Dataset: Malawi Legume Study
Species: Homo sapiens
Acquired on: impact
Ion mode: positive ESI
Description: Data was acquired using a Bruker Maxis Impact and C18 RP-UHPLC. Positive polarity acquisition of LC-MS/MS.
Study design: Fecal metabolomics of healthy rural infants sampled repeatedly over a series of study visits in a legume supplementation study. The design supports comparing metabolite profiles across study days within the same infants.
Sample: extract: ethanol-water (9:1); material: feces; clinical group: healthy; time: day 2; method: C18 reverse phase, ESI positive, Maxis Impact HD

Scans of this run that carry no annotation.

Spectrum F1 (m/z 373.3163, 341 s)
MZ: [85.029,144.105,147.044,149.059,159.121,193.198,195.114,200.155,210.901,211.205,241.184,262.196,287.993,313.243,314.231,322.654,326.213,348.002,349.014,358.015,358.230,371.168,371.278,373.314]
RelativeIntensity: [100.0,13.1,3.1,3.9,3.1,3.5,3.4,3.5,3.3,5.0,3.8,3.1,5.1,13.5,6.2,4.2,4.6,3.6,3.4,4.4,3.1,3.6,3.3,37.9]

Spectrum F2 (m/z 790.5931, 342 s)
MZ: [96.923,164.918,168.041,178.965,184.077,215.033,258.236,271.173,285.054,287.182,319.839,333.004,337.030,338.204,362.872,371.092,376.217,429.501,479.242,498.258,594.878,629.339,649.180,663.026,678.029,690.962,744.006,751.263]
RelativeIntensity: [66.0,50.9,56.6,60.4,64.2,47.2,43.4,45.3,39.6,45.3,47.2,49.1,60.4,50.9,100.0,50.9,39.6,52.8,50.9,43.4,47.2,54.7,52.8,52.8,43.4,45.3,47.2,47.2]

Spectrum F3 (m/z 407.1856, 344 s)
MZ: [125.042,129.903,137.098,184.074,195.034,206.089,220.965,257.135,263.125,274.940,283.102,312.058,313.203,324.945,339.223,345.211,357.233,363.003,370.203,391.338,403.149,405.187,405.255,407.186]
RelativeIntensity: [14.1,8.2,6.9,8.6,11.8,5.6,6.2,9.2,6.9,8.9,6.9,6.6,5.3,5.9,16.8,9.2,7.9,6.2,6.2,7.9,6.2,8.2,15.8,100.0]

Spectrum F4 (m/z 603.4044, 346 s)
MZ: [107.086,111.113,155.006,162.068,195.044,203.124,216.103,227.199,250.057,313.142,325.097,333.203,335.079,340.271,341.168,341.302,342.307,421.274,432.267,497.983,505.006,521.261,525.721,540.277,561.364,583.329,584.310,603.413]
RelativeIntensity: [6.4,5.2,11.3,6.1,6.6,5.2,8.8,7.9,8.4,5.2,7.4,8.4,5.2,5.2,7.6,23.1,7.6,5.2,6.1,5.7,6.4,7.1,5.9,5.9,11.8,5.4,6.4,100.0]

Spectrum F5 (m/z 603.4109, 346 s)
MZ: [79.022,136.918,155.015,159.031,160.119,225.951,236.049,285.065,301.208,311.247,313.229,317.077,330.910,341.305,342.307,343.312,347.045,373.178,431.292,481.198,504.284,508.977,527.054,552.058,557.278,578.039,586.327,603.412]
RelativeIntensity: [4.7,5.1,4.0,6.0,4.2,6.1,4.9,5.4,4.7,3.8,3.8,5.2,4.3,66.6,9.6,4.0,4.5,4.2,5.8,4.2,6.0,6.3,4.0,5.6,6.7,3.8,4.0,100.0]

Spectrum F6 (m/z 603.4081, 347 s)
MZ: [80.056,152.062,155.010,176.024,190.951,235.055,267.133,316.054,319.113,329.270,331.910,337.095,340.847,341.306,341.685,342.309,421.046,438.030,475.790,560.497,564.824,571.531,580.953,583.332,601.281,601.371,601.443,603.406]
RelativeIntensity: [5.0,5.3,4.2,5.5,4.2,4.2,4.8,4.4,5.0,4.4,4.4,4.2,4.4,30.9,4.6,16.9,4.6,4.8,4.2,5.1,6.1,4.4,6.2,9.4,5.5,5.1,4.8,100.0]

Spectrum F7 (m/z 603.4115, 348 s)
MZ: [81.068,95.090,111.044,157.060,165.085,173.023,195.034,205.117,248.860,285.239,309.139,330.902,337.107,340.651,341.262,341.308,342.281,342.312,381.015,406.987,441.261,475.823,541.286,543.041,557.289,572.336,582.274,603.407]
RelativeIntensity: [7.5,9.7,7.5,8.5,8.5,7.5,7.8,10.3,7.5,7.5,7.2,7.2,11.6,7.5,12.9,67.7,7.8,20.7,7.2,7.8,8.8,7.5,12.2,10.0,8.1,7.2,7.5,100.0]

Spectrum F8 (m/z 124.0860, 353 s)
MZ: [107.058,124.087]
RelativeIntensity: [2.6,100.0]

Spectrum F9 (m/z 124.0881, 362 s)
MZ: [84.044,115.959,122.093,124.087]
RelativeIntensity: [3.4,2.3,4.7,100.0]

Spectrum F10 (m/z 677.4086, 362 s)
MZ: [113.094,184.080,195.027,246.025,283.091,293.039,337.097,338.116,356.241,365.134,366.145,399.142,420.864,447.841,477.219,480.903,536.435,537.501,537.545,538.532,573.370,577.156,631.422,632.377,636.046,674.472,675.560,677.414]
RelativeIntensity: [8.3,5.8,5.6,5.6,5.8,6.8,12.6,5.6,5.6,30.7,9.2,7.3,6.1,6.1,7.1,8.3,6.8,6.8,7.1,11.7,6.3,7.5,8.0,7.3,8.5,10.7,5.8,100.0]

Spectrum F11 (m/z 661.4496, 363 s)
MZ: [121.029,124.086,137.133,168.039,177.119,191.048,197.079,204.091,211.067,229.149,237.158,248.915,262.255,274.025,327.162,337.113,349.158,383.243,462.931,465.902,488.146,523.503,524.491,583.145,591.418,598.350,643.252,661.450]
RelativeIntensity: [9.8,7.2,6.2,8.5,7.2,8.5,4.9,4.6,5.9,6.2,5.7,5.4,5.4,5.4,9.3,8.5,5.1,6.2,5.1,5.4,6.7,4.9,7.5,5.1,5.4,5.4,5.1,100.0]

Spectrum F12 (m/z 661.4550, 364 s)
MZ: [86.098,196.114,218.084,229.120,229.159,230.158,231.163,249.069,253.962,255.163,265.093,271.156,280.264,337.104,387.245,389.172,399.018,522.530,572.030,574.027,578.160,582.233,583.242,619.412,622.472,641.009,659.394,661.452]
RelativeIntensity: [7.3,7.3,10.9,6.7,9.5,7.0,8.9,7.5,7.0,7.8,8.9,9.8,8.7,12.0,7.3,6.7,7.0,11.7,7.5,8.9,7.5,11.2,8.7,8.4,8.9,8.4,7.0,100.0]

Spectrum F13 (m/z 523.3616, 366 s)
MZ: [86.097,98.983,104.111,124.999,126.111,137.057,184.025,184.075,185.077,218.971,238.116,242.293,250.200,260.040,281.925,287.206,337.104,337.278,354.310,421.272,453.215,478.331,504.128,504.354,518.331,520.342,521.343]
RelativeIntensity: [4.0,3.0,7.0,12.9,4.1,3.0,3.5,100.0,10.8,3.3,3.1,4.0,3.6,3.1,3.5,3.1,4.9,3.1,3.1,3.7,3.3,3.5,3.4,4.9,3.7,11.8,3.9]

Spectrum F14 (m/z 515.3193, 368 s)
MZ: [103.052,104.109,105.111,109.106,146.982,147.116,184.071,184.994,187.096,191.102,195.016,239.090,251.806,279.237,299.837,301.932,313.272,321.243,333.236,340.301,341.200,350.149,353.201,452.288,459.248,495.742,513.305,515.319]
RelativeIntensity: [3.9,14.2,3.9,3.7,7.4,4.3,4.9,5.1,4.8,6.6,6.2,4.0,4.8,4.0,3.7,3.9,12.5,4.9,3.9,4.3,5.1,3.9,7.9,3.9,35.6,4.0,12.9,100.0]

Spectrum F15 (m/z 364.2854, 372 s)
MZ: [90.980,209.126,218.120,226.949,241.207,287.139,291.126,340.788,340.994,345.274,359.248,361.917,364.281]
RelativeIntensity: [4.9,6.2,5.3,4.6,3.8,5.5,5.3,3.5,3.8,5.1,9.3,7.1,100.0]

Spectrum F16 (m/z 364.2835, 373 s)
MZ: [85.097,88.039,134.987,146.095,150.067,204.087,224.036,227.955,229.118,242.186,275.113,288.024,335.108,362.276,364.284]
RelativeIntensity: [1.0,1.7,1.2,1.3,1.2,1.2,1.8,2.0,1.1,2.3,1.0,1.4,1.5,2.1,100.0]

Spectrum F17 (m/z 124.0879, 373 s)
MZ: [83.063,124.087]
RelativeIntensity: [1.9,100.0]

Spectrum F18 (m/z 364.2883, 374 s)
MZ: [99.115,179.106,183.103,205.122,257.911,287.167,329.277,335.068,357.246]
RelativeIntensity: [96.7,100.0,63.3,83.4,93.3,56.7,70.0,83.4,76.7]

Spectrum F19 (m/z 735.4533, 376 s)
MZ: [80.951,87.045,122.034,125.001,133.088,148.093,177.128,180.074,195.071,205.082,219.047,306.275,341.156,460.241,518.325,547.252,548.368,566.668,568.246,618.457,631.448,689.436,712.945,718.060,731.491,732.096,732.572,735.452]
RelativeIntensity: [9.0,5.7,7.8,5.7,5.7,5.9,5.5,5.7,5.0,5.7,5.9,5.0,9.5,5.0,9.2,5.0,7.8,5.7,5.5,5.7,9.5,5.0,5.5,8.1,5.0,9.5,6.9,100.0]

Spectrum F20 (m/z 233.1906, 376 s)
MZ: [98.972,99.080,99.110,117.067,149.015,150.078,152.974,156.066,161.098,169.008,169.088,176.971,181.055,188.124,189.117,189.169,193.003,198.112,201.129,206.132,216.026,217.158,219.112,233.194]
RelativeIntensity: [5.9,7.4,9.4,6.2,11.8,10.0,7.6,9.4,7.1,7.1,7.1,5.9,6.8,12.4,8.2,5.6,5.9,7.1,11.8,7.1,6.8,8.5,7.1,100.0]

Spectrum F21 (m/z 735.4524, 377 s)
MZ: [120.080,140.046,146.087,155.012,180.112,184.074,279.974,286.997,318.676,375.284,401.253,422.874,443.318,451.058,465.127,467.266,518.308,533.152,589.351,636.186,636.262,673.031,681.684,689.427,691.455,732.492,732.536,735.450]
RelativeIntensity: [6.2,8.0,5.7,5.2,7.2,12.0,6.0,6.7,9.7,6.5,6.0,7.0,5.0,6.0,5.0,5.2,7.5,5.2,5.0,5.7,5.0,6.0,7.7,8.2,5.5,8.7,7.5,100.0]

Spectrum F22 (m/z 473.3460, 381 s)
MZ: [84.077,126.987,132.012,150.096,152.987,154.018,181.193,183.003,189.167,202.018,203.182,204.145,226.057,227.123,286.185,305.157,319.199,321.179,337.105,346.243,348.142,360.178,417.123,422.244,423.212,453.121,470.266,473.346]
RelativeIntensity: [4.1,3.8,3.5,4.3,2.8,3.7,2.8,2.9,3.4,5.8,2.5,2.9,4.0,3.1,3.1,3.1,3.2,4.9,2.5,3.4,2.8,2.9,3.4,3.2,4.6,2.8,3.8,100.0]

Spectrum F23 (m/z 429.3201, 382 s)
MZ: [85.027,147.119,153.125,156.988,157.089,161.000,205.112,241.151,245.963,255.151,256.003,291.134,324.158,325.247,341.222,351.008,365.373,369.287,391.203,401.251,412.266,426.333,426.363,427.010,427.252,427.303,427.365,429.319]
RelativeIntensity: [4.1,4.0,2.0,2.6,2.6,2.2,2.0,2.5,2.2,2.3,2.2,2.3,2.8,2.1,3.0,2.0,2.9,3.5,2.3,2.2,3.5,2.9,3.3,2.7,2.3,2.6,19.2,100.0]

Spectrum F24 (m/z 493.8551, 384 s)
MZ: [77.057,104.107,105.112,125.000,127.150,146.109,163.001,166.062,176.991,183.983,184.074,219.083,240.099,261.221,278.091,317.222,321.093,327.197,353.303,399.031,439.281,442.321,447.269,471.525,477.355,478.325,488.760,492.226]
RelativeIntensity: [5.8,27.5,9.0,4.9,5.8,5.3,3.9,5.1,4.2,4.8,100.0,4.6,4.1,4.9,4.1,4.8,4.2,4.1,4.2,5.3,5.8,4.8,4.1,4.9,4.8,12.6,5.1,4.6]

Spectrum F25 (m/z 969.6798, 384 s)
MZ: [104.109,117.073,176.129,216.028,286.995,288.097,378.228,383.949,393.030,403.255,409.892,530.998,533.165,574.935,601.978,613.266,642.126,675.063,806.032,808.024,816.881,824.468,911.627,953.064,965.677,966.564,967.685,969.666]
RelativeIntensity: [6.0,5.6,5.1,4.7,6.0,4.0,5.1,4.7,5.8,4.9,5.6,5.1,4.9,6.2,4.7,4.2,4.7,7.1,7.3,7.8,5.3,4.4,5.1,4.2,4.9,4.2,4.9,100.0]

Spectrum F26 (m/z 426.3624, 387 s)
MZ: [83.049,85.008,85.028,86.011,86.031,123.041,136.124,157.054,160.008,163.153,165.079,168.054,177.077,237.208,241.137,263.246,309.002,311.217,323.343,366.290,367.280,369.194,377.290,407.334,411.247,416.309,424.341,426.361]
RelativeIntensity: [5.9,3.4,52.4,6.4,4.0,3.2,4.0,3.9,4.9,3.0,3.2,4.5,3.2,6.6,4.0,3.9,3.9,4.0,3.4,6.7,4.0,3.7,3.9,3.2,3.2,5.5,47.6,100.0]

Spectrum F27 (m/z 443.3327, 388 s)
MZ: [109.064,109.101,136.086,138.118,139.078,190.140,203.177,229.063,235.118,253.904,260.927,265.251,268.724,289.990,301.133,343.023,345.947,357.231,359.062,373.176,375.224,385.122,405.200,435.680,441.123,441.330,441.368,443.336]
RelativeIntensity: [5.7,8.7,10.5,5.7,6.9,8.4,7.2,10.5,6.9,7.5,7.5,6.0,6.0,6.3,7.2,5.7,6.3,6.6,7.2,10.2,6.0,5.7,8.7,7.2,6.0,12.9,5.7,100.0]

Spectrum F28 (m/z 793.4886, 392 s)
MZ: [87.039,143.092,168.042,196.049,203.021,216.905,234.171,284.158,313.202,357.936,395.096,418.219,451.351,472.914,487.145,488.765,529.292,531.312,536.538,537.575,538.531,591.783,675.267,689.490,747.503,790.531,791.343,793.492]
RelativeIntensity: [7.9,5.1,5.1,5.1,6.5,5.1,4.7,4.7,9.4,5.7,5.9,5.3,4.9,4.5,5.1,5.7,6.1,5.7,9.4,6.3,8.1,4.9,6.5,4.7,8.1,6.9,5.7,100.0]

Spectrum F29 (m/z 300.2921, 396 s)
MZ: [85.030,95.088,97.071,107.086,111.120,112.120,123.116,137.129,138.079,139.151,151.153,155.023,161.129,167.924,169.129,185.050,188.829,193.161,212.244,216.079,252.980,263.207,282.279,283.262,289.035,290.171,297.066,300.293]
RelativeIntensity: [5.3,3.5,4.0,3.5,7.8,4.5,3.8,6.5,3.8,6.1,4.8,6.9,3.3,4.5,4.3,3.8,4.6,3.8,3.2,4.0,3.7,3.3,7.5,21.4,4.1,3.8,3.3,100.0]

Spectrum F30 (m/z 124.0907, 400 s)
MZ: [83.061,102.957,107.060,124.088]
RelativeIntensity: [2.6,1.4,1.6,100.0]

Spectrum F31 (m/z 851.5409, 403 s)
MZ: [164.928,225.882,228.138,235.118,245.108,266.999,341.097,353.130,377.268,378.268,386.000,390.287,424.873,492.704,497.211,503.188,503.748,566.399,623.061,657.831,747.500,805.196,805.531,806.531,847.450,847.573,848.608,851.540]
RelativeIntensity: [6.5,6.7,7.4,5.8,6.5,8.4,7.2,6.2,7.0,9.4,6.5,7.2,6.0,6.0,7.4,7.7,6.0,7.0,6.5,7.4,7.4,6.7,19.9,7.0,7.7,9.1,12.2,100.0]

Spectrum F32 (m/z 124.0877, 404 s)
MZ: [107.060,124.087]
RelativeIntensity: [2.1,100.0]

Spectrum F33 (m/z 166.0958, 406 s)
MZ: [84.048,102.967,123.081,124.067,124.087,125.087,138.066,138.984,149.078,150.049]
RelativeIntensity: [11.8,14.1,6.1,20.6,100.0,11.8,10.7,6.1,6.5,6.1]

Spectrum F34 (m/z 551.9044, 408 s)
MZ: [100.060,104.114,117.092,123.912,130.051,133.103,145.105,175.134,184.072,195.978,215.157,233.182,240.028,246.124,267.043,308.220,313.280,314.146,333.204,389.153,436.832,485.115,508.167,548.337,549.287,549.329,549.411,550.270]
RelativeIntensity: [56.9,65.5,60.4,34.5,43.1,39.6,36.2,100.0,34.5,46.6,72.4,91.4,48.3,53.5,55.2,39.6,36.2,39.6,63.8,39.6,55.2,32.8,32.8,34.5,48.3,43.1,36.2,34.5]

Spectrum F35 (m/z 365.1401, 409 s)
MZ: [87.045,117.091,165.130,167.077,173.051,174.987,194.911,247.097,263.975,277.111,295.118,309.294,319.157,320.157,325.248,339.178,348.922,363.199,365.136]
RelativeIntensity: [14.8,6.2,4.8,7.4,6.2,6.0,6.5,8.5,8.8,4.8,6.2,7.4,11.6,6.0,7.7,6.5,4.5,6.0,100.0]

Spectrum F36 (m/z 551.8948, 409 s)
MZ: [117.091,151.078,158.128,176.136,191.019,203.189,215.141,217.141,233.181,235.097,244.165,259.177,283.147,291.213,314.210,327.226,333.278,337.105,367.173,407.187,408.288,419.881,441.133,493.224,498.389,508.603,543.890,548.921]
RelativeIntensity: [100.0,37.5,41.3,30.0,26.2,45.0,40.0,35.0,23.8,25.0,52.5,28.8,26.2,47.5,25.0,37.5,26.2,62.5,25.0,27.5,30.0,33.7,26.2,23.8,25.0,25.0,37.5,28.8]

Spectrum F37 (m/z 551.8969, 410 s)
MZ: [117.090,144.099,157.122,175.136,191.095,221.923,225.192,226.947,233.173,262.926,263.974,275.087,279.240,337.223,355.029,359.242,445.839,453.238,460.867,473.439,487.317,488.317,503.320,505.332,543.391,545.339,550.287,550.392]
RelativeIntensity: [100.0,72.3,37.4,26.5,30.1,26.5,30.1,25.3,51.8,28.9,36.1,24.1,27.7,33.7,25.3,33.7,24.1,27.7,31.3,27.7,33.7,28.9,42.2,47.0,87.9,27.7,31.3,50.6]

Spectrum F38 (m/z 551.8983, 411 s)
MZ: [102.100,117.092,162.114,175.134,186.124,198.971,210.009,217.940,244.168,278.900,291.215,300.302,302.714,302.735,311.712,359.894,367.322,389.246,410.203,414.044,421.875,447.274,461.419,476.042,489.247,516.473,543.398,544.895]
RelativeIntensity: [22.3,100.0,21.6,54.1,41.9,17.6,16.9,18.2,43.2,16.2,22.3,16.2,18.2,19.6,19.6,16.2,16.2,20.3,16.9,16.2,16.2,33.8,16.9,20.3,20.3,23.6,28.4,17.6]

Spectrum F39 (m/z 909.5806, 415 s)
MZ: [87.042,128.953,140.070,191.040,215.117,231.055,337.102,370.903,372.156,374.125,427.000,445.271,517.109,579.201,583.375,589.881,614.357,649.275,795.953,842.447,863.578,867.087,890.127,905.567,905.622,905.723,906.625,909.573]
RelativeIntensity: [5.4,6.1,5.2,5.9,5.7,7.0,10.2,6.3,7.0,5.2,5.7,5.9,5.4,5.7,7.2,6.3,6.5,6.3,6.1,5.4,9.4,5.4,5.0,5.0,11.7,7.2,9.4,100.0]

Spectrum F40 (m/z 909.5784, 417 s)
MZ: [87.044,98.985,168.983,211.090,259.074,300.165,327.133,337.108,401.234,405.927,427.911,429.229,442.299,484.269,493.326,539.257,599.283,684.451,717.930,803.558,824.548,863.582,864.591,905.506,905.647,906.589,906.656,909.581]
RelativeIntensity: [9.7,4.8,3.0,3.5,3.8,4.8,3.3,3.2,5.7,3.3,4.5,3.8,3.2,4.5,3.5,4.5,3.2,5.6,3.8,3.8,4.6,18.4,4.3,4.1,7.5,6.5,4.9,100.0]

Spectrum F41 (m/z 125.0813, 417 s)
MZ: [84.044,84.055,84.958,95.913,108.043]
RelativeIntensity: [51.3,56.4,92.3,100.0,43.6]

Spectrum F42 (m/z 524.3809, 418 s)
MZ: [81.064,99.115,104.107,105.110,117.999,125.001,140.069,184.077,185.080,186.080,203.017,205.099,223.089,339.296,341.310,370.152,391.174,393.364,421.274,461.260,465.284,470.553,506.267,506.352,508.307,522.275,522.355,522.580]
RelativeIntensity: [6.3,7.8,40.7,7.8,6.8,7.6,8.1,100.0,23.5,11.5,8.6,6.5,6.8,9.1,16.5,8.1,6.5,7.3,23.0,7.8,6.8,8.6,7.8,17.5,7.1,7.1,15.1,6.8]

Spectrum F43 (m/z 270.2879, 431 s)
MZ: [99.046,135.000,136.970,144.099,148.084,167.044,169.033,189.117,202.015,207.114,228.238,230.149,253.235,256.116]
RelativeIntensity: [44.7,34.0,85.1,68.1,42.5,55.3,42.5,83.0,34.0,55.3,48.9,100.0,51.0,46.8]

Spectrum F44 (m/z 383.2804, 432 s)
MZ: [97.101,103.048,109.103,117.027,118.040,123.088,142.075,184.071,220.142,233.185,233.208,240.100,265.147,269.920,273.266,293.290,316.873,329.206,341.944,345.195,347.956,358.660,361.232,371.826,381.195,381.253,381.328,383.281]
RelativeIntensity: [8.1,6.5,7.1,6.5,6.3,10.6,5.5,5.0,5.3,7.8,9.3,6.3,6.3,4.5,7.8,9.6,5.3,5.3,4.3,5.0,5.0,7.1,5.3,7.8,6.5,5.0,6.3,100.0]

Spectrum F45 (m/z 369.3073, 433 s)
MZ: [107.070,118.076,119.087,123.039,124.087,188.925,236.127,297.061,308.134,310.901,323.091,367.172,369.304]
RelativeIntensity: [7.5,4.3,13.1,5.9,5.3,5.6,4.8,4.3,6.4,4.8,6.1,4.5,100.0]

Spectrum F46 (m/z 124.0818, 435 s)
MZ: [83.063,84.048,116.968,122.074]
RelativeIntensity: [100.0,63.9,27.9,31.1]

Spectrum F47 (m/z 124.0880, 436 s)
MZ: [83.066,107.068,124.088]
RelativeIntensity: [3.5,1.2,100.0]

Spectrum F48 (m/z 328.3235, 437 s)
MZ: [82.070,83.087,104.989,109.102,137.058,149.069,175.019,178.131,178.979,179.142,181.952,218.050,226.111,267.281,279.239,280.243,283.149,310.310,311.261,311.295,312.299,313.237,313.305,326.207,328.324]
RelativeIntensity: [4.8,5.3,2.8,4.0,2.9,4.1,2.8,3.4,6.5,4.1,4.0,3.6,4.3,6.2,5.2,4.6,3.3,6.0,4.3,12.6,4.3,3.4,3.4,4.5,100.0]

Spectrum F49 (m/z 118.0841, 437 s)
MZ: [116.972,117.963,118.066,118.088,118.125]
RelativeIntensity: [4.5,5.2,11.0,100.0,10.1]

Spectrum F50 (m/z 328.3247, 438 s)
MZ: [80.950,81.071,95.087,115.967,127.031,133.090,138.066,150.066,193.000,194.087,198.071,211.056,212.043,246.983,252.995,261.056,307.669,310.317,311.290,312.298,326.379,328.324]
RelativeIntensity: [6.9,5.6,13.7,5.9,3.9,7.1,8.1,9.3,6.4,4.9,4.9,4.4,5.1,6.4,4.7,7.4,5.9,8.8,10.8,5.6,5.4,100.0]

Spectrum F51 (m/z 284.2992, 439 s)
MZ: [80.947,88.072,90.975,169.037,173.110,182.160,184.078,191.189,201.115,210.110,216.926,249.152,249.198,259.150,268.109,268.256,284.297]
RelativeIntensity: [7.2,5.2,8.1,7.2,5.5,9.3,8.1,10.1,5.8,9.6,9.9,8.1,4.9,8.4,4.9,6.7,100.0]
